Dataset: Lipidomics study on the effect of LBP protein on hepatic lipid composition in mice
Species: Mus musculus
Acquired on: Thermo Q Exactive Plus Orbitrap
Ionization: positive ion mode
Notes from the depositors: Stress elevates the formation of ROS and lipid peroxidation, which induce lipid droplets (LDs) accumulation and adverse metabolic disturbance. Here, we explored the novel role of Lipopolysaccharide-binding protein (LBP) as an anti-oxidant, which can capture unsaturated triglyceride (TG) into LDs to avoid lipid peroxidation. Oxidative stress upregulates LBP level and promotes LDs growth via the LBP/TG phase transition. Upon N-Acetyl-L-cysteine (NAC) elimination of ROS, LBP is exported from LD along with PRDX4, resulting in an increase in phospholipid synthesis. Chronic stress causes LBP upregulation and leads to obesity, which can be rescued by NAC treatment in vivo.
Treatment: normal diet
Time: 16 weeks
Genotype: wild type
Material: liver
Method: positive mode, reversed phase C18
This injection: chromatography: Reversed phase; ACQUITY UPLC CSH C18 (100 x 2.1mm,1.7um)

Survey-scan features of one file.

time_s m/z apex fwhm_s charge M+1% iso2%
291 907.7764 6.2e4 20 - - -
291 877.7306 6.0e4 14 - - -
292 336.3274 2.0e5 11 1 26 -
292 478.3913 1.7e5 12 1 34 -
292 571.4316 1.4e5 10 2 43 -
292 492.4071 1.3e5 14 1 31 -
292 435.3241 9.0e4 12 - - -
294 436.3441 4.0e5 12 1 30 -
295 413.2680 7.6e5 11 1 27 5
295 392.2893 2.8e5 16 - - -
295 429.2421 1.9e5 11 1 32 -
296 876.8053 3.3e5 8 1 66 -
296 850.7888 9.8e4 8 - - -
296 848.7740 8.4e4 7 - - -
298 549.4185 9.7e4 12 - - -
300 528.4284 6.0e4 22 - - -
303 326.3431 2.7e5 11 1 23 -
303 527.4055 1.1e5 10 2 55 -
306 538.4259 4.8e4 7 - - -
307 372.2947 3.3e5 15 1 33 -
307 505.3924 7.8e4 14 2 53 -
309 407.3875 2.5e5 8 1 25 -
313 948.7240 5.6e4 10 1 55 -
313 483.3802 5.0e4 7 - - -
316 925.5252 8.1e4 14 1 50 -
317 755.5646 1.3e5 10 1 51 -
317 480.2802 8.9e4 8 - - -
317 498.2911 8.6e4 10 - - -
317 904.6977 7.3e4 11 1 62 -
317 461.3665 6.9e4 12 - - -
317 760.5198 4.8e4 7 - - -
322 860.6710 1.2e5 8 1 48 -
325 574.4409 1.1e5 7 - - -
325 560.4246 8.4e4 10 - - -
325 399.3103 5.5e4 64 - - -
325 496.3780 4.8e4 7 - - -
326 473.3205 9.7e4 8 - - -
328 816.6448 1.1e5 8 1 44 -
329 326.3431 6.7e5 8 1 20 -
331 876.8055 4.1e5 5 1 60 -
331 874.7895 3.4e5 5 1 62 -
331 758.5732 2.3e5 11 - - -
331 897.7346 2.0e5 5 1 48 -
331 760.5877 1.9e5 8 - - -
331 491.4596 1.6e5 8 1 40 -
331 902.8202 1.6e5 5 1 55 -
331 895.7185 1.4e5 5 1 72 -
331 848.7733 1.2e5 5 - - -
331 850.7886 1.0e5 7 1 65 -
331 872.7734 1.0e5 4 - - -
331 825.7774 5.9e4 11 - - -
332 772.6186 1.3e5 8 1 40 -
332 531.4521 1.3e5 8 1 34 -
335 368.4266 7.8e4 12 - - -
338 340.3590 6.6e4 8 - - -
339 728.5919 1.2e5 8 1 50 -
339 439.2151 5.3e4 71 - - -
344 326.3430 4.1e5 8 1 23 -
344 684.5659 1.2e5 8 1 39 -
344 905.8395 6.0e4 27 - - -
347 495.4909 2.2e5 8 1 33 -
347 517.4726 7.4e4 6 - - -
347 431.1810 5.0e4 6 - - -
350 640.5390 1.2e5 7 1 37 -
351 672.5060 4.9e4 7 - - -
353 702.2173 5.3e5 7 1 69 48
354 729.2283 1.2e5 7 - - -
354 580.4363 1.1e5 8 1 41 -
354 647.4532 6.1e4 12 - - -
355 884.5479 5.0e5 7 1 59 17
355 385.2752 2.0e5 8 1 33 -
355 867.5209 7.6e4 7 1 66 -
355 453.2308 4.9e4 71 - - -
357 889.5033 1.6e5 7 1 59 -
357 352.3589 1.1e5 8 - - -
357 596.5129 9.0e4 10 - - -
357 911.4854 8.3e4 6 - - -
358 774.5676 8.1e4 8 - - -
359 239.2259 6.2e4 84 - - -
361 772.5528 5.5e4 12 - - -
363 790.5626 1.3e5 15 1 56 29
363 552.4858 6.9e4 8 - - -
365 312.3272 2.2e5 8 - - -
366 360.3250 7.2e5 8 1 27 -
366 624.4502 5.5e5 7 1 39 -
366 422.2957 1.6e5 7 - - -
366 629.4057 1.4e5 7 1 36 -
366 651.3881 8.9e4 7 - - -
366 340.3224 8.0e4 11 - - -
368 321.3165 2.2e5 7 1 28 -
368 371.3171 1.9e5 186 - - -
368 393.3000 1.1e5 106 1 32 -
368 376.2989 1.1e5 8 1 37 -
368 697.6623 7.9e4 8 - - -
368 558.2716 7.8e4 6 - - -
368 490.2835 7.7e4 6 - - -
368 814.5628 6.1e4 6 - - -
368 816.5778 5.5e4 18 - - -
368 355.2493 5.0e4 111 - - -
369 774.5679 7.6e4 7 - - -
